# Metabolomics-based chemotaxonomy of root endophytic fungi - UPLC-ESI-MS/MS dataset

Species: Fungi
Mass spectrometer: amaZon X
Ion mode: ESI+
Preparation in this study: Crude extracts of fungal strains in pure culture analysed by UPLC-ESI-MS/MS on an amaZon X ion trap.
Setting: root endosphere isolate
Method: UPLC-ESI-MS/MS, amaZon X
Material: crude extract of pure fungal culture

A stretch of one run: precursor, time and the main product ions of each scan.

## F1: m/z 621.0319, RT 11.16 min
239.0353 20
307.0622 29
499.3517 999
500.3305 319
501.3895 68
539.3135 102
540.3177 21
585.2581 31
619.2175 338

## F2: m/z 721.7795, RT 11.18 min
259.0492 115
307.1122 999
308.0857 156
371.1967 156
395.1600 111
467.2360 305
483.2234 111
485.1650 155
493.1604 108
506.2965 108
513.2689 105
522.3265 132
537.1958 131
550.3898 121
580.2939 259
589.3382 109
609.0222 129
637.3936 105
640.1421 139
646.3543 176
647.3879 125
659.2545 122
660.2215 111
661.3365 104
674.0239 177
679.0223 139
684.3793 202
686.1777 116
695.5546 119
701.8693 284
702.2720 501
702.4512 128
703.2967 482
703.4371 147
704.3799 383
704.8019 118

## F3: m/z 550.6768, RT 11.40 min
167.0966 47
180.0736 84
222.0405 45
236.0548 999
237.0543 129
238.0580 163
239.1500 40
272.2004 30
294.1755 97
295.0810 83
310.9742 29
339.2151 31
343.1801 35
377.2396 55
388.1824 34
393.0875 50
405.2940 36
421.4594 36
439.4286 72
448.4637 28
449.2719 57
465.2556 48
467.3043 29
503.2067 107
504.4348 40
505.2794 55
513.2413 43
518.2761 45
519.4462 41
522.5831 33
531.1747 29
532.2603 211
533.1869 118
533.3637 43
534.2161 37
540.9283 28

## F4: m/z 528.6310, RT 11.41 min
154.0889 58
171.0685 51
172.0549 44
245.0978 25
254.9711 41
272.0350 43
273.1014 145
327.1092 34
328.0868 32
330.1027 24
355.3626 24
386.3596 21
406.2415 27
411.3147 34
428.1471 29
429.1774 76
430.1839 22
463.1606 23
465.3113 34
481.1831 47
485.3261 23
500.4534 32
509.2992 91
510.3476 999
511.3335 557
512.3499 111
519.1517 29

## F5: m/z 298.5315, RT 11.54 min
111.0217 291
123.1347 256
133.0532 124
149.0519 61
169.1093 557
174.1155 112
189.0527 236
201.0214 134
204.1155 297
206.9906 182
209.1152 155
212.9901 119
217.8968 184
223.1162 324
240.7323 123
243.2408 176
245.0529 194
254.0536 169
255.1152 86
261.1250 93
263.0853 748
273.7399 137
278.2798 380
279.0490 999
279.2498 209
280.2391 134
280.8654 145
281.1532 89
286.0850 188

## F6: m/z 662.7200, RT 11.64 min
196.0813 20
218.0677 95
219.1090 34
236.0636 46
336.1441 754
337.1407 152
338.1556 58
354.1469 90
449.2221 271
450.1946 66
467.1137 20
549.2186 999
550.2582 243
551.2905 37

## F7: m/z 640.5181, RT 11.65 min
196.1088 999
197.0698 39
199.0624 26
214.0799 260
215.1227 30
309.1565 35
314.1066 27
333.0756 27
344.9912 36
399.0900 33
426.7471 30
427.2269 305
428.2516 85
444.9826 62
459.1555 70
473.1156 25
483.3711 29
484.5159 91
496.3086 23
512.3579 44
527.2137 304
528.2349 79
528.3845 31
554.1539 27
579.3584 41
586.2573 36
591.3038 39
594.2048 28
606.4871 71
612.2947 133
613.2289 29
614.1277 30
621.3602 239
622.5105 106
623.3174 59
624.2892 25

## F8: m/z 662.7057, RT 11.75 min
218.0871 119
236.0756 86
307.0365 74
336.1362 742
337.1250 166
347.0997 38
350.1375 61
354.0403 51
449.2232 293
481.1971 44
495.1724 79
496.2906 36
543.3288 374
544.3312 155
549.2402 999
550.2264 183
550.5367 36
551.3500 133
552.2449 47
563.1819 35
578.3593 41
589.2996 47
599.3992 35
600.1771 35
603.3516 104
607.2637 56
608.3521 91
617.4916 35
626.2261 36
627.2202 82
636.7726 41
643.2693 104
644.3219 55
645.3895 73
646.3420 79
652.1471 39

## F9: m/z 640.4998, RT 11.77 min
196.1250 491
214.1254 283
241.0222 132
377.2602 135
381.2125 118
424.0726 117
425.3352 132
427.0875 194
427.3725 152
459.2107 283
467.5042 138
483.4015 186
495.1919 133
503.1031 124
511.2208 177
527.2694 234
553.1840 361
577.2617 137
581.0682 216
581.4133 153
593.5554 130
594.3495 136
597.4940 120
602.3198 133
604.2162 154
607.5245 152
612.2798 400
620.3292 430
621.2350 999
621.4417 588
622.1716 383
622.4305 443
622.6324 205
623.3376 713
623.6390 170
624.3654 852

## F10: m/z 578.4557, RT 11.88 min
235.9869 85
264.1021 53
303.2240 92
305.1029 51
343.1631 67
377.3672 51
391.2231 57
405.2101 145
409.2320 81
411.3864 51
420.6625 80
433.2293 49
434.2772 657
435.2938 207
451.0956 56
461.1580 79
467.2958 80
501.1454 58
515.3167 49
530.3975 52
531.3456 62
532.3319 999
533.2840 297
534.5288 67
541.0470 62
541.3838 77
548.2211 66
550.3708 220
551.3202 331
552.3170 162
559.3555 167
560.3136 325
560.5164 56
561.2817 181
562.1979 88
576.4008 753

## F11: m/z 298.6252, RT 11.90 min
123.0526 79
158.0936 286
160.1054 146
172.9243 206
179.9993 195
184.9904 72
194.8659 91
210.0531 190
225.0843 93
228.0216 107
229.0927 95
257.0524 66
260.9904 77
262.2408 80
263.2408 108
278.7404 81
279.2166 999
279.8361 98
280.2430 505
281.1685 722
294.8358 166

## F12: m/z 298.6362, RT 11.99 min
110.1030 248
158.1155 186
184.1459 190
191.0805 146
192.2400 149
195.1968 377
202.9592 182
209.1156 151
211.0844 431
213.1780 277
215.0777 281
223.0843 211
226.9910 135
228.0840 402
242.2093 438
243.0971 131
250.2405 436
252.1782 520
263.0757 575
264.9923 148
271.1346 377
279.2615 999
280.2065 478
281.2750 735
282.9488 501
283.1388 597
